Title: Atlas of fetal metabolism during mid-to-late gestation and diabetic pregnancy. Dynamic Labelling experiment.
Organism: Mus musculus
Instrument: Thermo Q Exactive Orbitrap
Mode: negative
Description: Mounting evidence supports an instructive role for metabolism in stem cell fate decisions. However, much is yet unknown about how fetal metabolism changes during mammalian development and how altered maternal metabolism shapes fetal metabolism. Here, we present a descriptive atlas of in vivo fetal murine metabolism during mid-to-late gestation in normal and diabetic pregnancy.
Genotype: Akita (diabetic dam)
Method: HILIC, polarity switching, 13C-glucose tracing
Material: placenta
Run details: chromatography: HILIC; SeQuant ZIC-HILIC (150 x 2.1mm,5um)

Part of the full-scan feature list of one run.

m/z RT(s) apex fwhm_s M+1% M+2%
510.9616 783 1.0e4 23 - -
264.1594 783 9.0e3 86 - -
132.0286 783 8.8e3 117 - -
177.0765 783 8.2e3 27 - -
461.1579 783 7.7e3 20 - -
120.0439 783 7.1e3 33 - -
229.0790 786 5.9e4 43 - -
126.0543 786 4.2e4 53 - -
188.0338 786 3.3e4 826 - -
145.0505 786 3.0e4 40 - -
110.0708 786 1.7e4 106 - -
177.0905 786 1.1e4 285 - -
122.0312 786 8.5e3 27 - -
119.0333 786 8.0e3 40 - -
125.0592 786 8.0e3 57 - -
462.9891 790 6.1e4 40 - -
194.0895 790 5.6e4 43 - -
502.9815 790 2.8e4 40 - -
210.0844 790 2.7e4 40 - -
478.9625 790 2.3e4 33 - -
174.9605 790 2.0e4 318 - -
518.9548 790 1.4e4 33 - -
432.9939 790 1.2e4 26 - -
136.9348 793 1.3e4 362 - -
238.9278 793 8.3e3 17 - -
129.9986 793 7.7e3 33 - -
294.9022 800 1.1e5 210 - -
334.8946 800 9.4e4 190 - -
312.9128 800 4.4e4 244 - -
277.9234 800 4.2e4 203 - -
203.0554 800 3.5e4 53 - -
304.8996 800 1.6e4 160 - -
343.8946 800 1.3e4 20 - -
307.9937 800 1.1e4 27 - -
482.8230 800 9.8e3 13 - -
416.8518 800 9.5e3 20 - -
398.8708 800 9.4e3 13 - -
370.8700 803 1.1e4 130 - -
498.7978 803 1.0e4 16 - -
274.9239 803 8.5e3 16 - -
173.9559 810 1.2e5 396 - -
341.1900 810 8.1e4 20 - -
233.9228 810 3.7e4 382 - -
284.0227 810 1.2e4 20 - -
407.0130 813 6.6e4 23 - -
391.1781 813 6.2e4 16 - -
156.9425 813 5.4e4 389 - -
293.0621 813 4.4e4 20 - -
231.0616 813 4.3e4 20 - -
317.0230 813 3.9e4 23 - -
279.0673 813 3.6e4 26 - -
315.0436 813 2.7e4 23 - -
173.0950 813 2.7e4 20 - -
173.0967 813 2.4e4 20 - -
337.0255 813 2.3e4 20 - -
497.1420 813 2.1e4 16 - -
512.9762 813 1.9e4 23 - -
251.0514 813 1.9e4 20 - -
422.9869 813 1.6e4 20 - -
194.0322 813 1.4e4 17 - -
485.0235 813 1.4e4 16 - -
258.0810 813 1.3e4 13 - -
233.0583 813 1.3e4 17 - -
222.0958 813 9.6e3 13 - -
455.0127 813 9.5e3 16 - -
390.0341 813 8.9e3 13 - -
169.1218 813 8.3e3 233 - -
369.1961 816 1.7e5 16 15 -
156.0762 816 1.3e5 23 - -
341.0413 816 9.1e4 23 - -
155.9453 816 8.0e4 392 - -
174.1003 816 5.7e4 23 - -
413.1600 816 3.6e4 16 - -
384.1905 816 3.6e4 23 - -
447.0054 816 3.3e4 23 - -
362.1462 816 3.2e4 23 - -
385.0311 816 3.0e4 23 - -
284.0704 816 2.8e4 20 - -
211.0588 816 2.8e4 26 - -
257.0854 816 2.2e4 17 - -
94.9822 816 2.1e4 93 - -
384.1281 816 2.1e4 20 - -
357.0155 816 1.9e4 20 - -
367.0204 816 1.7e4 20 - -
251.0929 816 1.6e4 20 - -
424.1206 816 1.4e4 17 - -
365.1898 816 1.4e4 20 - -
132.0780 816 1.3e4 17 - -
407.0468 816 1.2e4 16 - -
490.0914 816 1.1e4 13 - -
350.0419 816 1.0e4 13 - -
111.0548 816 9.4e3 140 - -
151.0497 816 9.3e3 175 - -
176.1129 816 9.1e3 13 - -
377.0179 816 8.5e3 13 - -
131.0349 820 1.8e4 27 - -
208.0964 820 1.2e4 454 - -
417.1779 820 9.5e3 46 - -
271.2267 820 8.3e3 36 - -
125.0592 820 8.0e3 30 - -
